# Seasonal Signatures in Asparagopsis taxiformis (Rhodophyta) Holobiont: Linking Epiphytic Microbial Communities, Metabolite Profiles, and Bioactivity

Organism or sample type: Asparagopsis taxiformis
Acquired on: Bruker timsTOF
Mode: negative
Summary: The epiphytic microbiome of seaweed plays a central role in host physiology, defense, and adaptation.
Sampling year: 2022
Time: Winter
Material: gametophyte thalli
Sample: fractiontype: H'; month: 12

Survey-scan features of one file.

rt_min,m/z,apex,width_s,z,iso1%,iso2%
0.43,274.8225,1.2e4,8,-,-,-
0.46,141.0170,3.2e5,8,1,4,1
0.46,160.9220,1.6e5,7,-,-,-
0.46,162.9200,1.5e5,7,-,-,-
0.46,284.7335,1.4e5,9,-,-,-
0.46,286.7313,1.4e5,10,-,-,-
0.46,388.6395,1.1e5,5,-,-,-
0.46,490.5477,1.0e5,5,-,-,-
0.46,492.5457,9.8e4,5,-,-,-
0.46,386.6416,7.3e4,5,-,-,-
0.46,390.6375,6.9e4,5,-,-,-
0.46,253.0932,5.9e4,13,1,10,-
0.46,488.5499,5.1e4,5,-,-,-
0.46,282.7355,5.0e4,10,-,-,-
0.46,223.0203,4.6e4,7,-,-,-
0.46,288.7292,4.4e4,10,-,-,-
0.46,160.8431,3.6e4,10,-,-,-
0.46,177.8697,2.7e4,10,-,-,-
0.46,279.7782,2.4e4,10,-,-,-
0.46,281.7759,2.2e4,10,-,-,-
0.46,162.8411,2.0e4,7,-,-,-
0.46,158.8452,2.0e4,9,-,-,-
0.46,392.6353,1.8e4,5,-,-,-
0.46,276.8206,1.3e4,8,-,-,-
0.46,201.9909,1.3e4,7,-,-,-
0.46,199.9930,1.3e4,7,-,-,-
0.46,175.8717,1.2e4,10,-,-,-
0.46,179.8678,1.2e4,10,-,-,-
0.46,116.9726,1.1e4,5,-,-,-
0.46,148.9041,6.2e3,11,-,-,-
0.46,313.1145,4.4e3,11,-,-,-
0.49,182.8251,8.4e5,7,-,-,-
0.49,180.8271,4.5e5,7,-,-,-
0.49,184.8230,4.3e5,7,-,-,-
0.49,228.8134,2.0e5,9,-,-,-
0.49,230.8113,2.0e5,9,-,-,-
0.49,320.7393,1.1e5,7,-,-,-
0.49,318.7413,1.0e5,7,-,-,-
0.49,163.8966,5.8e4,7,-,-,-
0.49,165.8947,5.6e4,7,1,16,-
0.49,316.7433,3.7e4,7,-,-,-
0.49,138.8752,3.6e4,7,-,-,-
0.49,110.9758,3.4e4,9,-,-,-
0.49,305.0235,3.4e4,7,-,-,-
0.49,211.8828,3.1e4,5,-,-,-
0.49,136.8777,2.9e4,7,-,-,-
0.49,333.0194,2.3e4,7,-,-,-
0.49,335.0174,2.2e4,7,-,-,-
0.49,124.9915,2.2e4,9,-,-,-
0.49,244.9233,2.1e4,7,-,-,-
0.49,242.9253,2.0e4,7,-,-,-
0.49,326.9266,1.9e4,5,-,-,-
0.49,324.9284,1.6e4,7,-,-,-
0.49,387.0267,1.6e4,7,-,-,-
0.49,240.7837,1.0e4,9,-,-,-
0.49,222.9073,9.6e3,7,-,-,-
0.49,140.8726,8.8e3,7,-,-,-
0.49,220.9093,8.1e3,7,-,-,-
0.49,204.8964,7.3e3,7,-,-,-
0.49,536.5361,7.2e3,7,-,-,-
0.49,428.6321,7.1e3,7,-,-,-
0.49,202.8984,6.8e3,7,-,-,-
0.49,426.6371,5.8e3,7,-,-,-
0.49,378.7279,4.8e3,10,-,-,-
0.52,172.8431,6.1e6,7,1,1,48
0.52,218.8313,3.6e6,7,1,1,77
0.52,126.9050,3.2e6,9,-,-,-
0.52,170.8450,3.1e6,7,1,1,-
0.52,216.8330,1.5e6,7,1,2,-
0.52,262.8213,7.8e5,7,1,2,102
0.52,214.8350,7.6e5,7,1,2,-
0.52,266.8176,5.2e5,7,1,1,1
0.52,190.8986,2.4e5,7,1,4,100
0.52,128.8933,2.0e5,7,-,-,-
0.52,310.8076,1.4e5,7,-,-,-
0.52,146.9491,9.5e4,7,-,-,-
0.52,238.8849,9.1e4,7,-,-,-
0.52,120.9110,6.6e4,9,-,-,-
0.52,118.9130,6.3e4,9,-,-,-
0.52,112.9856,6.0e4,7,-,-,-
0.52,322.7372,4.9e4,7,-,-,-
0.52,130.8906,4.8e4,7,-,-,-
0.52,148.9462,3.3e4,7,-,-,-
0.52,220.9859,3.2e4,7,-,-,-
0.52,162.9037,2.9e4,7,-,-,-
0.52,412.7153,2.9e4,7,-,-,-
0.52,164.9015,2.9e4,7,-,-,-
0.52,414.7133,2.9e4,7,-,-,-
0.52,406.7787,2.9e4,5,-,-,-
0.52,404.7804,2.5e4,5,-,-,-
0.52,118.9541,2.5e4,7,-,-,-
0.52,344.7449,2.2e4,7,-,-,-
0.52,208.9082,2.0e4,9,-,-,-
0.52,192.9912,1.7e4,7,-,-,-
0.52,422.6473,1.7e4,7,-,-,-
0.52,346.7404,1.7e4,9,-,-,-
0.52,298.8364,1.6e4,7,-,-,-
0.52,300.8347,1.4e4,7,-,-,-
0.52,174.8814,1.3e4,7,-,-,-
0.52,572.5436,1.2e4,7,-,-,-
0.52,330.7216,1.2e4,9,-,-,-
0.52,334.7179,1.2e4,9,-,-,-
0.52,296.7595,1.2e4,7,-,-,-
0.52,342.7477,1.1e4,7,-,-,-
0.52,420.6492,1.1e4,7,-,-,-
0.52,424.6446,1.1e4,7,-,-,-
0.52,274.7514,1.0e4,7,-,-,-
0.52,538.5344,1.0e4,7,-,-,-
0.52,298.7572,1.0e4,7,-,-,-
0.52,276.7496,9.7e3,7,-,-,-
0.52,674.4507,9.3e3,7,-,-,-
0.52,524.5552,9.2e3,7,-,-,-
0.52,390.7332,9.2e3,5,-,-,-
0.52,392.7303,9.2e3,7,-,-,-
0.52,526.5537,8.5e3,7,-,-,-
0.52,158.9758,8.4e3,5,-,-,-
0.52,434.6276,8.0e3,9,-,-,-
0.52,348.7349,7.8e3,9,-,-,-
0.52,300.7875,7.6e3,5,-,-,-
0.52,436.6252,7.2e3,9,-,-,-
0.52,228.8327,7.1e3,7,-,-,-
0.52,540.5323,6.8e3,7,-,-,-
0.52,350.7519,6.6e3,7,-,-,-
0.52,222.8177,6.5e3,9,-,-,-
0.52,304.8104,6.2e3,7,-,-,-
0.52,348.7535,6.1e3,7,-,-,-
0.52,302.8136,6.0e3,7,-,-,-
0.52,370.9748,5.2e3,7,-,-,-
0.52,522.5579,4.9e3,7,-,-,-
0.52,243.0625,4.6e3,7,-,-,-
0.52,528.5503,4.6e3,7,-,-,-
0.55,380.7141,8.2e4,20,-,-,-
0.55,332.7197,2.2e4,9,-,-,-
0.55,142.9173,1.1e4,7,-,-,-
0.55,140.9192,7.4e3,10,-,-,-
0.55,358.7370,6.0e3,8,-,-,-
0.55,360.7343,5.8e3,8,-,-,-
0.61,409.9485,5.4e3,10,-,-,-
0.61,236.9082,4.9e3,7,-,-,-
0.61,238.9063,4.7e3,7,-,-,-
0.64,201.0256,3.4e4,17,1,18,14
0.64,226.8305,1.9e4,86,-,-,-
0.66,174.9925,2.9e4,17,1,5,-
0.66,202.9875,7.5e3,16,-,-,-
0.66,132.9819,5.8e3,14,-,-,-
0.66,200.8379,4.8e3,17,-,-,-
0.69,217.0033,1.4e5,34,1,7,2
0.69,276.7996,1.2e5,66,-,-,-
0.69,390.6622,7.2e3,11,-,-,-
0.69,374.9925,5.8e3,14,-,-,-
0.69,392.6607,5.5e3,9,-,-,-
0.71,173.0132,5.6e3,30,-,-,-
0.73,168.9465,1.0e4,15,-,-,-
0.75,440.6452,1.7e4,42,-,-,-
0.77,170.9437,7.1e3,17,-,-,-
0.79,438.6498,4.6e4,40,-,-,-
0.79,337.7405,5.4e3,54,-,-,-
0.83,436.6493,7.3e3,32,-,-,-
0.88,188.9056,1.3e4,81,-,-,-
0.88,563.5542,4.9e3,47,-,-,-
0.90,258.8437,7.6e3,31,-,-,-
2.84,141.0171,6.2e3,198,-,-,-
3.72,194.9061,4.8e3,150,-,-,-
4.08,328.8799,4.8e3,179,-,-,-
4.09,222.9153,6.8e3,204,-,-,-
4.09,394.8514,4.8e3,108,-,-,-
4.37,468.7254,8.7e3,16,-,-,-
4.37,470.7235,4.6e3,15,-,-,-
4.40,466.7272,4.9e3,19,-,-,-
4.64,304.9321,4.9e3,18,-,-,-
4.80,242.1765,5.2e3,11,-,-,-
4.99,430.8289,1.5e4,11,1,10,-
5.05,181.1349,2.2e5,10,1,11,1
5.05,154.1241,4.5e3,7,-,-,-
5.07,402.8340,8.9e3,8,-,-,-
5.11,460.6350,8.1e3,10,-,-,-
5.13,458.6374,5.4e3,7,-,-,-
5.13,462.6333,5.2e3,9,-,-,-
5.19,412.7261,2.1e5,8,1,6,109
5.19,416.7218,1.2e5,8,1,7,16
5.19,410.7283,6.2e4,8,1,8,-
5.19,250.7541,4.5e4,8,-,-,-
5.19,252.7521,4.4e4,8,-,-,-
5.19,158.9493,1.7e4,8,-,-,-
5.19,248.7561,1.5e4,8,-,-,-
5.19,254.7499,1.4e4,8,-,-,-
5.19,254.8893,6.8e3,8,-,-,-
5.19,252.8914,5.7e3,8,-,-,-
5.19,204.8969,5.6e3,8,-,-,-
5.19,160.9463,5.3e3,10,-,-,-
5.19,202.8989,4.9e3,9,-,-,-
5.25,349.2027,6.2e3,23,1,31,-
5.29,502.5790,1.6e4,7,-,-,-
5.29,500.5810,8.4e3,8,-,-,-
5.29,506.5750,7.8e3,9,-,-,-
5.31,504.5768,1.7e4,7,-,-,-
5.31,458.6737,1.2e4,8,-,-,-
5.31,456.6757,7.8e3,8,-,-,-
5.31,460.6717,7.4e3,8,-,-,-
5.35,239.0781,2.5e4,30,1,16,8
